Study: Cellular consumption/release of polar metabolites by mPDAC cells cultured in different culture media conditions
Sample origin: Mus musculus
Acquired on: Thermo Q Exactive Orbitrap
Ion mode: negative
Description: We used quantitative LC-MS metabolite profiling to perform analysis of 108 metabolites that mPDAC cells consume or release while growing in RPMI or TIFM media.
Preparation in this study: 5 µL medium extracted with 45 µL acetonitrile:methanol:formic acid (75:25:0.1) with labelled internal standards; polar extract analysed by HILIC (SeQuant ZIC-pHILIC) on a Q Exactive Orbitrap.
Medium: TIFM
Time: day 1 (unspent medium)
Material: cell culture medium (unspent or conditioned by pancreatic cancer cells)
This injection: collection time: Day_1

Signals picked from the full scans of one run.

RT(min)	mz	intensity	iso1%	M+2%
12.88	70.628	2.2e4	-	-
12.90	423.969	8.9e4	-	-
12.90	159.545	7.0e4	-	-
12.92	190.965	3.8e4	-	-
12.92	85.251	2.7e4	-	-
12.96	211.057	7.2e4	-	-
12.96	104.004	4.4e4	-	-
12.98	124.002	3.3e4	-	-
12.98	140.013	3.0e4	-	-
13.00	94.969	2.0e4	-	-
13.00	76.342	2.0e4	-	-
13.02	115.004	5.2e4	-	-
13.02	175.026	3.7e4	-	-
13.02	295.997	3.7e4	-	-
13.02	160.951	2.8e4	-	-
13.02	132.869	2.8e4	-	-
13.02	133.925	2.1e4	-	-
13.04	76.971	2.3e5	-	-
13.04	96.986	7.0e4	-	-
13.04	210.974	3.6e4	-	-
13.04	180.061	2.5e4	-	-
13.06	136.100	2.4e5	-	-
13.06	171.076	4.7e4	-	-
13.06	137.029	4.4e4	-	-
13.06	131.036	3.8e4	-	-
13.06	104.004	3.3e4	-	-
13.06	285.157	2.1e4	-	-
13.06	137.988	2.0e4	-	-
13.08	136.045	9.2e4	-	-
13.08	637.940	4.0e4	-	-
13.08	310.067	3.2e4	-	-
13.10	305.050	1.7e5	-	-
13.10	94.994	8.6e4	-	-
13.10	118.952	2.7e4	-	-
13.10	288.952	2.6e4	-	-
13.10	116.961	2.3e4	-	-
13.12	85.030	1.0e5	-	-
13.12	334.966	2.6e4	-	-
13.12	124.041	2.2e4	-	-
13.14	112.041	2.2e4	-	-
13.14	123.990	2.0e4	-	-
13.18	172.951	3.8e4	-	-
13.18	383.028	2.2e4	-	-
13.20	136.045	1.2e5	-	-
13.20	94.978	8.3e4	-	-
13.20	115.005	4.7e4	-	-
13.20	158.945	2.9e4	-	-
13.20	135.032	2.2e4	-	-
13.20	128.998	2.2e4	-	-
13.24	172.967	3.8e4	-	-
13.24	450.952	3.7e4	-	-
13.24	306.050	2.3e4	-	-
13.24	667.994	2.0e4	-	-
13.26	94.994	9.7e4	-	-
13.28	154.967	9.2e4	-	-
13.28	436.138	7.1e4	-	-
13.30	295.999	3.8e4	-	-
13.30	373.974	3.4e4	-	-
13.30	423.978	2.9e4	-	-
13.30	480.155	2.9e4	-	-
13.32	94.978	9.8e4	-	-
13.32	85.030	6.9e4	-	-
13.32	275.938	2.3e4	-	-
13.32	104.036	2.1e4	-	-
13.34	637.922	3.1e4	-	-
13.36	262.955	3.6e4	-	-
13.38	166.959	7.6e4	-	-
13.38	125.025	2.4e4	-	-
13.38	139.977	2.0e4	-	-
13.42	297.975	2.6e4	-	-
13.42	753.655	2.3e4	-	-
13.42	468.110	2.3e4	-	-
13.44	85.030	6.0e4	-	-
13.44	125.901	2.5e4	-	-
13.44	865.170	2.4e4	-	-
13.46	134.019	2.7e4	-	-
13.48	94.994	8.3e4	-	-
13.48	140.073	2.0e4	-	-
13.50	115.004	4.7e4	-	-
13.50	80.917	4.7e4	-	-
13.50	94.972	3.7e4	-	-
13.50	221.156	2.7e4	-	-
13.50	662.396	2.2e4	-	-
13.50	158.011	2.2e4	-	-
13.50	271.324	2.1e4	-	-
13.50	210.903	2.0e4	-	-
13.52	564.241	2.9e4	-	-
13.52	224.918	2.8e4	-	-
13.52	474.845	2.0e4	-	-
13.54	172.952	4.5e4	-	-
13.54	200.988	3.6e4	-	-
13.58	89.044	3.0e4	-	-
13.60	256.881	2.1e4	-	-
13.60	865.186	2.0e4	-	-
13.62	484.883	6.4e4	-	-
13.62	102.188	2.1e4	-	-
13.64	115.005	4.6e4	-	-
13.66	288.911	6.1e4	-	-
13.66	172.967	3.9e4	-	-
13.66	137.942	3.2e4	-	-
13.68	135.946	8.1e4	-	-
13.68	252.926	6.0e4	-	-
13.68	172.952	4.0e4	-	-
13.68	407.905	3.7e4	-	-
13.68	145.015	2.4e4	-	-
13.70	241.059	5.9e4	-	-
13.70	104.004	3.5e4	-	-
13.70	88.511	2.0e4	-	-
13.72	386.037	3.3e4	-	-
13.72	477.086	2.6e4	-	-
13.74	414.879	4.0e4	37	-
13.74	485.883	2.7e4	-	-
13.74	348.915	2.3e4	-	-
13.76	423.933	4.6e4	-	-
13.76	172.967	3.9e4	-	-
13.76	330.904	3.1e4	-	-
13.76	88.512	2.3e4	-	-
13.76	253.886	2.2e4	-	-
13.76	188.418	2.2e4	-	-
13.78	562.862	3.0e4	-	-
13.78	102.188	2.2e4	-	-
13.78	340.997	2.1e4	-	-
13.80	334.963	2.6e4	-	-
13.80	865.163	2.2e4	-	-
13.80	178.055	2.1e4	-	-
13.80	553.711	2.0e4	-	-
13.80	242.105	1.9e4	-	-
13.82	209.069	2.6e4	-	-
13.82	311.171	2.6e4	-	-
13.84	320.853	2.7e4	-	-
13.84	227.131	2.2e4	-	-
13.84	325.187	2.1e4	-	-
13.86	94.994	1.1e5	-	-
13.86	236.872	5.2e4	-	-
13.88	237.873	9.6e4	-	-
13.88	318.851	5.8e4	-	-
13.88	172.972	5.2e4	-	-
13.88	316.850	4.4e4	-	-
13.88	314.850	3.2e4	-	-
13.88	398.876	2.0e4	-	-
13.90	312.852	3.8e4	-	-
13.90	637.909	3.3e4	-	-
13.92	240.873	1.2e5	-	-
13.92	315.851	4.8e4	-	-
13.92	317.851	2.7e4	-	-
13.94	172.967	5.3e4	-	-
13.94	242.875	4.9e4	-	-
13.94	662.405	2.1e4	-	-
13.94	334.991	2.1e4	-	-
13.94	334.102	2.0e4	-	-
13.96	78.960	2.1e4	-	-
13.98	238.872	8.4e4	-	-
13.98	234.874	7.4e4	-	-
13.98	236.955	6.0e4	23	-
13.98	115.004	4.5e4	-	-
13.98	136.937	3.9e4	-	-
13.98	131.995	2.8e4	-	-
13.98	553.766	2.7e4	-	-
13.98	211.099	2.3e4	-	-
14.00	334.996	2.0e4	-	-
14.02	239.873	5.1e4	-	-
14.02	241.088	2.8e4	-	-
14.04	94.994	1.3e5	-	-
14.04	314.933	2.4e4	-	-
14.04	315.930	2.2e4	-	-
14.04	408.669	2.2e4	-	-
14.04	138.021	1.9e4	-	-
14.06	151.120	1.5e5	-	-
14.06	172.967	5.6e4	-	-
14.06	423.938	4.5e4	-	-
14.06	143.109	2.1e4	-	-
14.08	136.045	8.4e4	-	-
14.08	397.044	4.6e4	-	-
14.08	137.988	2.1e4	-	-
14.08	553.704	2.1e4	-	-
14.08	523.372	2.1e4	-	-
14.10	313.933	1.5e5	-	-
14.10	325.086	5.1e4	-	-
14.10	237.952	4.0e4	-	-
14.12	124.008	8.1e4	-	-
14.12	229.082	2.7e4	-	-
14.12	391.911	2.6e4	-	-
14.12	215.965	2.2e4	-	-
14.12	77.970	2.1e4	-	-
14.12	163.989	2.1e4	-	-
14.12	313.188	2.1e4	-	-
14.12	105.039	2.0e4	-	-
14.14	175.956	3.1e4	-	-
14.14	185.092	3.0e4	-	-
14.18	637.913	3.1e4	-	-
14.18	127.012	2.3e4	-	-
14.18	287.914	2.2e4	-	-
14.18	523.376	2.1e4	-	-
14.22	94.972	3.9e4	-	-
14.22	172.937	2.0e4	-	-
14.27	159.068	2.2e4	-	-
14.29	364.892	2.3e4	-	-
14.31	104.004	3.5e4	-	-
14.31	209.011	3.1e4	-	-
14.31	314.889	2.5e4	-	-
